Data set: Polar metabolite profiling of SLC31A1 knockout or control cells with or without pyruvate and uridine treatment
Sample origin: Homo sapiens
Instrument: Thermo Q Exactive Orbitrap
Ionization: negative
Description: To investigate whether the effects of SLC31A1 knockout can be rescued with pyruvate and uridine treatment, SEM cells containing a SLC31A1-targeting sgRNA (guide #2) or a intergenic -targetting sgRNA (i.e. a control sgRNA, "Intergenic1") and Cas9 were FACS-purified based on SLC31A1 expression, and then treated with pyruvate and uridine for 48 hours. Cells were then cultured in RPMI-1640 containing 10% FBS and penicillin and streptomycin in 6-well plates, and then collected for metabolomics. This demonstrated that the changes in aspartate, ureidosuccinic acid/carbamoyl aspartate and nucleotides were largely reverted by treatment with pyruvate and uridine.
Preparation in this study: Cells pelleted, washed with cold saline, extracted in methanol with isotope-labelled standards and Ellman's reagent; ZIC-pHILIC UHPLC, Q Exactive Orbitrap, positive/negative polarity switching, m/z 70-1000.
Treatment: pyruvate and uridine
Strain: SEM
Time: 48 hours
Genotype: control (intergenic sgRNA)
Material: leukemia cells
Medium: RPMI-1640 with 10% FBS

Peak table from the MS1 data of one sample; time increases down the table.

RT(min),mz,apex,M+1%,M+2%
9.55,225.065,1.7e5,-,-
9.55,118.998,1.5e5,-,-
9.55,179.046,1.5e5,-,-
9.55,167.035,1.5e5,-,-
9.55,283.067,1.3e5,-,-
9.55,280.036,1.2e5,-,-
9.55,146.025,1.2e5,-,-
9.55,228.064,1.2e5,-,-
9.55,246.062,1.1e5,-,-
9.55,155.035,1.1e5,-,-
9.55,174.999,8.9e4,-,-
9.55,255.015,8.1e4,-,-
9.55,242.176,7.3e4,-,-
9.57,132.030,1.5e6,5,-
9.57,137.041,7.1e5,-,-
9.57,156.001,1.6e5,-,-
9.57,123.009,1.3e5,-,-
9.57,220.033,1.3e5,-,-
9.57,144.030,1.3e5,-,-
9.57,286.050,6.9e4,-,-
9.59,374.086,5.3e5,17,-
9.59,686.125,5.1e5,27,17
9.59,689.128,8.5e4,-,-
9.60,307.065,1.1e6,-,-
9.60,393.068,2.4e5,-,-
9.60,319.079,1.8e5,-,-
9.60,469.084,1.5e5,-,-
9.60,168.012,1.1e5,-,-
9.60,153.946,9.5e4,-,-
9.60,193.062,9.5e4,-,-
9.60,168.984,9.0e4,-,-
9.60,154.994,8.8e4,-,-
9.60,112.004,8.6e4,-,-
9.60,439.110,8.0e4,-,-
9.60,467.085,7.3e4,-,-
9.60,226.083,7.1e4,-,-
9.60,232.046,7.0e4,-,-
9.62,300.050,1.7e5,-,-
9.62,80.965,1.2e6,-,-
9.62,319.031,1.1e6,13,-
9.62,431.077,9.6e5,-,-
9.62,475.067,7.3e5,27,-
9.62,72.993,2.6e5,-,-
9.62,153.990,2.1e5,-,-
9.62,213.002,1.5e5,-,-
9.62,86.025,1.4e5,-,-
9.62,297.083,1.2e5,-,-
9.62,179.056,1.1e5,-,-
9.62,156.996,1.1e5,-,-
9.62,567.119,9.2e4,-,-
9.62,109.029,8.1e4,-,-
9.62,197.057,7.5e4,-,-
9.62,260.071,7.2e4,-,-
9.62,312.086,7.1e4,-,-
9.64,331.048,2.0e5,-,-
9.64,525.037,9.0e4,29,-
9.65,127.999,4.0e5,-,-
9.65,495.080,2.4e5,-,-
9.65,197.979,2.0e5,-,-
9.65,413.066,1.9e5,-,-
9.65,433.081,1.9e5,-,-
9.65,247.093,1.5e5,-,-
9.65,189.041,1.4e5,-,-
9.65,147.023,1.2e5,-,-
9.65,197.912,8.7e4,-,-
9.65,172.958,8.6e4,-,-
9.67,300.036,1.0e5,-,-
9.67,267.072,5.8e5,-,-
9.67,189.052,2.7e5,-,-
9.67,353.073,2.1e5,-,-
9.67,432.081,2.1e5,-,-
9.67,405.085,1.5e5,-,-
9.67,318.047,1.0e5,-,-
9.67,198.062,8.9e4,-,-
9.67,257.030,7.9e4,-,-
9.67,143.035,7.6e4,-,-
9.69,335.043,7.0e5,11,-
9.69,363.037,3.7e5,11,-
9.69,334.047,2.0e5,-,-
9.69,353.054,1.7e5,-,-
9.69,568.130,1.7e5,21,-
9.70,130.023,1.5e6,-,-
9.70,193.035,1.0e6,10,-
9.70,566.114,3.5e5,-,-
9.70,221.030,2.5e5,-,-
9.70,251.024,2.4e5,-,-
9.70,405.029,1.2e5,-,-
9.70,124.040,1.0e5,-,-
9.70,457.056,9.2e4,-,-
9.70,334.126,7.9e4,-,-
9.70,429.089,7.0e4,-,-
9.71,529.085,1.6e5,-,-
9.72,171.007,7.0e5,-,-
9.72,219.051,5.7e5,-,-
9.72,291.084,4.4e5,-,-
9.72,584.125,3.7e5,-,-
9.72,80.975,3.6e5,-,-
9.72,274.057,2.8e5,-,-
9.72,395.084,2.5e5,33,-
9.72,337.077,2.1e5,-,-
9.72,523.074,2.0e5,-,-
9.72,602.135,1.9e5,-,-
9.72,190.949,1.2e5,-,-
9.72,94.030,1.1e5,-,-
9.72,230.067,1.0e5,-,-
9.72,129.056,1.0e5,-,-
9.72,423.115,9.4e4,-,-
9.72,394.070,9.1e4,-,-
9.72,382.081,8.1e4,-,-
9.74,191.010,2.8e5,-,-
9.74,147.023,2.2e5,-,-
9.74,100.988,1.1e5,-,-
9.74,187.025,1.1e5,-,-
9.74,365.073,1.1e5,-,-
9.74,128.980,9.8e4,-,-
9.74,329.052,8.8e4,-,-
9.74,294.994,7.9e4,-,-
9.74,290.100,7.4e4,-,-
9.76,276.044,1.7e5,-,-
9.76,229.012,8.3e4,-,-
9.77,217.035,4.4e5,-,-
9.77,191.029,3.8e5,-,-
9.77,423.040,2.4e5,-,-
9.77,487.094,1.9e5,-,-
9.77,191.090,1.4e5,-,-
9.77,129.057,1.4e5,-,-
9.77,393.037,1.1e5,-,-
9.77,281.028,1.1e5,-,-
9.77,411.078,9.0e4,-,-
9.77,262.065,7.6e4,-,-
9.77,185.112,7.4e4,-,-
9.79,359.062,3.5e5,-,-
9.79,339.057,1.5e6,15,-
9.79,275.041,1.4e6,-,-
9.79,410.047,1.0e6,-,-
9.79,381.049,5.7e5,14,-
9.79,152.981,3.8e5,-,-
9.79,166.044,3.0e5,-,-
9.79,380.052,1.9e5,-,-
9.79,395.027,1.8e5,-,-
9.79,207.051,1.5e5,-,-
9.79,248.078,1.4e5,-,-
9.79,177.004,1.3e5,-,-
9.79,504.009,1.2e5,-,-
9.79,145.051,1.1e5,-,-
9.79,120.999,9.5e4,-,-
9.79,268.076,9.3e4,-,-
9.79,377.053,8.7e4,-,-
9.79,280.983,7.8e4,-,-
9.79,585.129,7.4e4,-,-
9.82,71.014,1.4e6,-,-
9.82,152.035,1.1e5,-,-
9.84,361.040,9.4e4,-,-
9.84,245.971,1.1e6,-,-
9.84,130.999,4.9e5,-,-
9.84,78.959,4.0e5,-,-
9.84,211.034,2.9e5,-,-
9.84,853.058,2.8e5,-,-
9.84,441.050,2.5e5,10,-
9.84,411.048,2.3e5,15,-
9.84,481.039,1.5e5,33,-
9.84,154.981,1.5e5,-,-
9.84,343.029,1.3e5,-,-
9.84,321.065,1.1e5,-,-
9.84,158.925,9.9e4,-,-
9.84,113.013,9.3e4,-,-
9.84,365.036,8.9e4,-,-
9.84,365.009,8.3e4,-,-
9.84,266.060,7.6e4,-,-
9.84,336.065,7.3e4,-,-
9.84,313.044,7.0e4,-,-
9.84,319.066,6.9e4,-,-
9.86,390.037,6.5e5,-,-
9.86,578.961,4.0e5,-,-
9.86,443.014,3.9e5,-,-
9.86,425.004,3.7e5,-,-
9.86,515.056,3.1e5,25,-
9.86,365.054,2.2e5,-,-
9.86,640.027,1.5e5,26,13
9.86,347.043,1.5e5,-,-
9.86,466.002,1.5e5,18,14
9.86,658.035,8.9e4,32,-
9.87,346.056,9.1e5,-,-
9.87,134.047,6.1e5,-,-
9.87,228.051,4.2e5,-,-
9.87,447.991,3.0e5,25,-
9.87,217.016,2.7e5,-,-
9.87,533.065,2.4e5,24,-
9.87,78.957,2.0e5,-,-
9.87,331.031,1.8e5,-,-
9.87,512.089,1.2e5,-,-
9.87,318.095,1.1e5,14,-
9.87,140.983,1.1e5,-,-
9.87,338.073,9.9e4,-,-
9.87,467.105,9.7e4,-,-
9.87,379.966,9.4e4,-,-
9.87,284.041,7.7e4,-,-
9.87,258.062,7.7e4,-,-
9.87,345.083,7.5e4,-,-
9.87,446.075,7.3e4,-,-
